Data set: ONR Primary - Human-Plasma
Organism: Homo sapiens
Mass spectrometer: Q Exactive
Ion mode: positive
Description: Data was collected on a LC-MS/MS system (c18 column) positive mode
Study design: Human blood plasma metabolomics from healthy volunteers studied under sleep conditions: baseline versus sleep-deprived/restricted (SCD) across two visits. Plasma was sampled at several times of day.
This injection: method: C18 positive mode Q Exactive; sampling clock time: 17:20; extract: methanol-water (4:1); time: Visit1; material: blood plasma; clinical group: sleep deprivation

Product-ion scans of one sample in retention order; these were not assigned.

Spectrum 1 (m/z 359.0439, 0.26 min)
62.9821 115
132.0032 106
199.9905 203
204.0243 163
255.0326 90
257.0483 96
269.0482 599
287.0586 182
301.0377 139
359.0438 999

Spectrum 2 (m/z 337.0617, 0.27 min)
132.0031 185
138.0524 73
175.0454 101
178.0085 63
203.0766 147
204.0243 282
217.0560 71
247.0663 66
279.0560 178
337.0615 999

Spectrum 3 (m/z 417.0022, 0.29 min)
62.9821 64
80.9479 60
96.9218 186
112.8957 108
114.8929 60
199.9903 285
255.0326 112
323.0201 59
359.0445 86
381.0256 999

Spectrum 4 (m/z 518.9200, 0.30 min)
80.9479 119
82.9450 20
96.9220 81
112.8957 49
403.0076 999
404.0118 53
460.9662 282

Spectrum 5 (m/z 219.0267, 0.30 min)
62.9821 137
82.9450 999
90.9765 233
98.9753 234
116.9856 182
134.9961 131
159.0507 494
162.0502 174
174.0222 138
177.0612 422

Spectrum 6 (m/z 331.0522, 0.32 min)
56.9652 493
80.9479 148
199.0754 265
225.0547 696
243.0651 699
261.0755 163
269.0444 394
287.0547 999
305.0649 297
331.0504 731

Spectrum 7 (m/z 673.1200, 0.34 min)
199.9902 67
203.0767 34
204.0246 97
255.0343 30
279.0562 54
315.0794 578
337.0620 999
338.0672 31
359.0442 45
381.0260 352

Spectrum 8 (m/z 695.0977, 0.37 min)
132.0025 67
199.9902 111
204.0239 119
269.0480 317
279.0563 77
287.0584 83
315.0802 187
337.0616 782
359.0443 999
403.0080 311

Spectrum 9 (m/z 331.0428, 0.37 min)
56.9653 436
125.1073 106
164.0230 130
199.0753 240
225.0547 648
243.0651 703
261.0755 145
269.0442 381
287.0546 999
305.0650 312

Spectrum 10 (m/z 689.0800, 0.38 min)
182.0423 57
257.0736 23
315.0794 999
316.0816 55
353.0359 145
396.9938 105

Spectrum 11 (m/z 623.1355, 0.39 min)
199.0753 47
225.0547 184
243.0652 206
261.0750 49
269.0438 117
287.0546 426
305.0652 156
331.0446 999
332.0472 47
349.0552 56

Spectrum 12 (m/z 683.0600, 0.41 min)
72.0811 53
91.9109 77
270.0205 61
315.0790 999
316.0823 114
390.9813 272
408.9856 94
426.9974 72
461.4182 52
643.1161 53

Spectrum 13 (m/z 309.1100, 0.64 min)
83.9397 63
100.0216 999
120.0810 77
203.0492 549
287.0542 72
292.1169 119

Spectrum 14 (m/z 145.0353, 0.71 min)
56.0501 77
58.0656 140
84.9598 220
88.0395 21
97.0076 86
100.0216 70
100.1120 47
102.0551 175
102.9700 39
122.0193 999

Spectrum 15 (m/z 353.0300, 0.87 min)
90.9967 63
94.0665 67
96.9575 169
109.0306 60
254.2988 73
265.0466 249
309.0369 260
315.6609 86
328.0766 69
353.0270 999

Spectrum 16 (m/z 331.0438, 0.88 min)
56.9652 403
164.0226 179
199.0746 239
225.0545 570
243.0650 825
261.0750 156
269.0445 345
287.0547 999
305.0642 322
331.0464 397

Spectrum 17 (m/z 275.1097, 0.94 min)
64.9494 18
79.1120 21
100.0849 22
118.1421 20
174.1013 29
187.1673 20
214.9847 28
217.1045 118
275.1098 999

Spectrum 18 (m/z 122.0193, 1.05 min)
67.0547 21
78.9971 25
84.9597 98
88.0233 15
95.0492 31
97.0077 300
99.0031 52
100.0242 22
102.9701 24
122.0192 999

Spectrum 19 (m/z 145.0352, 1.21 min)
84.9598 199
97.0076 114
102.9701 51
118.0650 222
122.0191 999

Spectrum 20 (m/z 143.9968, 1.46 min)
71.9522 23
84.9597 999
97.0076 100
102.9702 254
120.0235 272
120.9807 118
122.0192 322

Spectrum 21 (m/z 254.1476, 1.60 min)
113.9925 44
192.0325 43
194.1153 999
210.0439 187
236.0236 80

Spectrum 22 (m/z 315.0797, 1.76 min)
63.0712 30
155.8014 35
182.0423 162
238.8612 40
242.1518 39
300.3005 51
315.0757 999

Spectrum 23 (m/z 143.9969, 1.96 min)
56.9653 32
78.9973 37
84.9598 999
88.1121 31
97.0077 118
102.0131 21
102.9703 235
120.0236 336
120.9808 109
122.0192 437

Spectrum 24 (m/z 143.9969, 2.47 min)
78.9973 30
84.9598 999
97.0077 164
102.9702 235
120.0236 351
120.9808 125
121.9662 37
122.0192 492

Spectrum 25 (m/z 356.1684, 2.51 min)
59.0226 21
91.9126 22
97.9764 23
116.9178 20
193.1344 25
356.1703 999

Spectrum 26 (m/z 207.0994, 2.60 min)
84.9598 999
102.9702 211
120.9807 135
123.9231 21
125.9863 121
143.9969 332
149.0593 31
162.0086 57
207.0991 415

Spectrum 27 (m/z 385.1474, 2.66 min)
83.0164 24
102.0913 35
141.1106 26
220.1336 122
235.0248 29
288.1020 31
305.0913 34
385.1472 999

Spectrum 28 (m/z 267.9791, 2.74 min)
61.9320 41
62.0248 42
117.0572 347
122.9025 41
143.0730 203
225.9693 999
258.8516 66
267.9785 280

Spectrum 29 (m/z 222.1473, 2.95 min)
77.9695 25
92.0494 92
184.0875 28
190.1225 680
191.1270 41
222.1480 999

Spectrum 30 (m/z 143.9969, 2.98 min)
56.9652 43
60.9581 21
78.9973 20
84.9598 999
97.0077 165
102.9702 223
120.0236 368
120.9809 124
121.9662 51
122.0192 684

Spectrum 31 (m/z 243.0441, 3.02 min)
50.8075 52
71.8562 56
94.3972 52
113.6163 56
120.3204 63
179.0010 105
197.0121 999
215.0226 263

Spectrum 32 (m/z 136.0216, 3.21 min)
67.0545 49
76.9282 28
79.0542 32
93.0701 49
95.0856 30
107.0490 42
107.0855 24
136.0215 999

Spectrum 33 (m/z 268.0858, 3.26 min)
227.0596 446
245.0695 999
250.0923 71
263.0799 469

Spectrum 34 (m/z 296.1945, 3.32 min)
84.9600 217
176.9388 83
186.9226 61
204.9331 100
214.9168 110
218.8239 60
232.9282 933
236.1625 999
237.1633 65
250.9383 620

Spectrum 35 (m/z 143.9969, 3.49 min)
60.9582 40
78.9973 44
79.0180 62
84.9598 999
97.0076 185
102.9704 259
120.0236 378
120.9808 112
121.9660 61
122.0192 882

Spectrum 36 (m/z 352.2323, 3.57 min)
249.1940 415
292.1992 999
293.2015 53
352.2319 978

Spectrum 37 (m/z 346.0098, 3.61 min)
70.0654 235
72.9373 78
80.9478 75
90.9479 59
112.0993 999
114.9350 67
132.9458 59
150.9925 68
157.0042 60
302.0178 410

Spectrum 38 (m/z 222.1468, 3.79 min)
54.9989 48
55.9720 42
58.0654 48
119.0499 67
134.0117 56
199.0518 59
199.9968 110
222.1465 999

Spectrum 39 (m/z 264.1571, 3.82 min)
188.2076 58
231.1732 51
232.1682 101
264.1570 999

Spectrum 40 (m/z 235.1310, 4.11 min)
63.0147 59
102.0553 67
120.1354 60
146.9740 63
189.0435 107
235.1309 999

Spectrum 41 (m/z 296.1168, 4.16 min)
84.9598 127
176.9379 99
204.9331 323
214.9174 192
232.9280 999
235.2391 68
250.9380 592
255.0889 75
273.1010 107
291.1111 273

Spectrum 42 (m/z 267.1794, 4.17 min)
52.9741 27
54.0300 29
83.0217 171
207.1460 270
225.1117 82
249.1117 70
267.1780 999

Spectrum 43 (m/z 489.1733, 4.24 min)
53.0044 41
172.9429 249
190.9535 320
206.0644 59
327.1624 72
345.1725 96
363.1833 72
407.1188 101
425.1332 247
443.1414 999

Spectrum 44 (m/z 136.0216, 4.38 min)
53.0573 15
67.0547 22
76.9283 24
91.0543 26
93.0699 27
102.8894 20
107.0856 39
136.0215 999

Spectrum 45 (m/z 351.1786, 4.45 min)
90.9766 90
91.9106 65
166.8984 64
214.8354 68
274.8090 55
282.1485 67
351.1776 999

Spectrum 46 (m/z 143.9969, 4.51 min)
60.9580 77
79.0181 318
84.9598 999
88.0232 226
97.0078 203
102.9703 285
120.0235 390
120.9809 112
121.9662 302
122.0192 958

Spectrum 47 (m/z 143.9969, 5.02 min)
62.9295 176
79.0181 999
84.9598 966
88.0232 656
97.0074 149
102.9703 220
120.0236 224
120.9804 131
121.9661 838
122.0192 932

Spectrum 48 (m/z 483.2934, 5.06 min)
101.0597 212
220.8279 46
221.8747 37
243.2872 38
392.8737 38
483.2935 999

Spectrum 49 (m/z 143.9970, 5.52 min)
56.9652 111
62.9294 99
70.0129 100
79.0181 999
84.9598 838
88.0232 597
102.9703 151
120.0236 111
121.9662 566
122.0193 667

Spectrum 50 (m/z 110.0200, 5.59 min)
67.0547 57
69.0450 27
72.9374 31
77.9989 55
81.0701 23
87.0041 999
90.9477 28
96.0093 154

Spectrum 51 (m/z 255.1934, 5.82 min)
84.9599 87
158.2020 72
184.8261 57
195.1375 103
232.9272 101
255.1927 999

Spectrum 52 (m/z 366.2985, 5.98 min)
62.9511 37
65.9493 34
96.9002 36
97.8680 38
135.1548 56
154.1812 49
234.8993 46
366.2987 999

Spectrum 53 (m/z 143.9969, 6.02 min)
56.9653 131
62.9295 180
70.0128 129
79.0181 999
84.9598 578
88.0232 664
102.9703 132
120.0234 101
121.9662 650
122.0192 483

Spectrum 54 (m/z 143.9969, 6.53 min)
60.9581 93
62.9294 160
79.0181 407
84.9598 279
88.0232 308
102.9704 62
103.9552 100
120.9650 63
121.9661 999
122.0193 230

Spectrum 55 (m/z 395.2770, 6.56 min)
55.9661 51
80.9480 64
100.0130 57
118.0021 56
130.8366 54
175.9413 55
395.2766 999

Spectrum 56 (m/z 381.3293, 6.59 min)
51.9004 50
58.0287 59
70.0651 67
80.9479 78
112.0995 102
129.0475 91
145.0427 148
302.0179 110
381.3291 999

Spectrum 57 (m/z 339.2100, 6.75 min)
57.0704 171
69.0702 68
114.1278 43
174.9897 47
227.0830 713
249.0082 45
249.3136 55
283.1455 999
284.1507 63
327.1984 51

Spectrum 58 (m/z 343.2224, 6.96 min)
70.0655 60
112.0995 322
114.1003 34
223.1190 34
246.0557 41
302.0195 175
343.2224 999

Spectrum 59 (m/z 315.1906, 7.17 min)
51.0611 54
51.9942 64
172.1935 76
194.9089 72
223.9646 78
315.1912 999

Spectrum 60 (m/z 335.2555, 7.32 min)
69.0702 85
81.0702 155
95.0857 132
109.1013 91
121.1021 101
135.1182 78
149.1164 68
249.3091 78
319.2996 78
335.2563 999

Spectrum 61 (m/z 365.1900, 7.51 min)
279.1037 78
281.1195 305
283.1352 62
299.1305 210
301.1452 999
302.1489 70
319.1567 805
320.1597 44
323.1977 48
347.2940 63

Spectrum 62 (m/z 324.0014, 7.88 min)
112.9299 81
181.9511 137
182.9955 72
196.9979 156
198.9536 284
212.9691 113
251.9816 89
254.8409 77
264.9881 999
324.0008 161

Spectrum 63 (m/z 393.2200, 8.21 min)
165.1397 43
307.1352 188
309.1513 330
310.1525 68
311.1672 231
327.1643 255
329.1770 999
330.1809 48
347.1886 435
348.1916 63

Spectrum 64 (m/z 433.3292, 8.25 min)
307.1345 61
309.1504 178
311.1682 96
327.1591 51
328.1826 42
329.1774 999
347.1879 523
352.1939 117
370.2046 52
433.3271 221

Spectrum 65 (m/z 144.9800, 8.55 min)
62.9295 198
103.9556 112
121.9661 999
144.9823 41

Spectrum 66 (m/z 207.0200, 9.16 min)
115.9641 999
116.9718 60
124.0869 33
133.9746 320
148.0871 47
156.9905 37
165.1138 109
165.9911 55
184.0014 121

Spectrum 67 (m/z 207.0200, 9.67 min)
115.9641 999
116.9723 49
133.9746 356
156.9907 51
165.9913 70
184.0015 107

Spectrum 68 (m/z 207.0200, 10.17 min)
74.9377 21
115.9641 999
116.9724 51
133.9746 357
156.9910 59
165.9905 65
184.0013 101

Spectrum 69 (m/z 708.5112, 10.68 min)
57.0704 199
327.0779 194
383.1408 437
439.2025 614
495.2655 999
496.2706 140
551.3278 519
552.3297 84
607.3900 438
663.4506 152

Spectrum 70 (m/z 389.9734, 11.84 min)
132.0033 623
146.0191 453
222.9515 126
273.9604 268
279.0038 369
291.9733 999
301.9931 693
321.9829 279
345.9848 444
389.9746 230

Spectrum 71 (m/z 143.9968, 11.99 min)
56.9653 100
62.9294 138
79.0181 568
84.9598 999
88.0232 363
102.9702 265
120.9650 183
120.9807 109
121.9661 906
122.0192 305

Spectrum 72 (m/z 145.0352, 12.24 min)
62.9295 108
84.9598 180
97.0076 112
102.9702 51
103.9557 53
120.9806 25
121.9662 553
122.0192 999
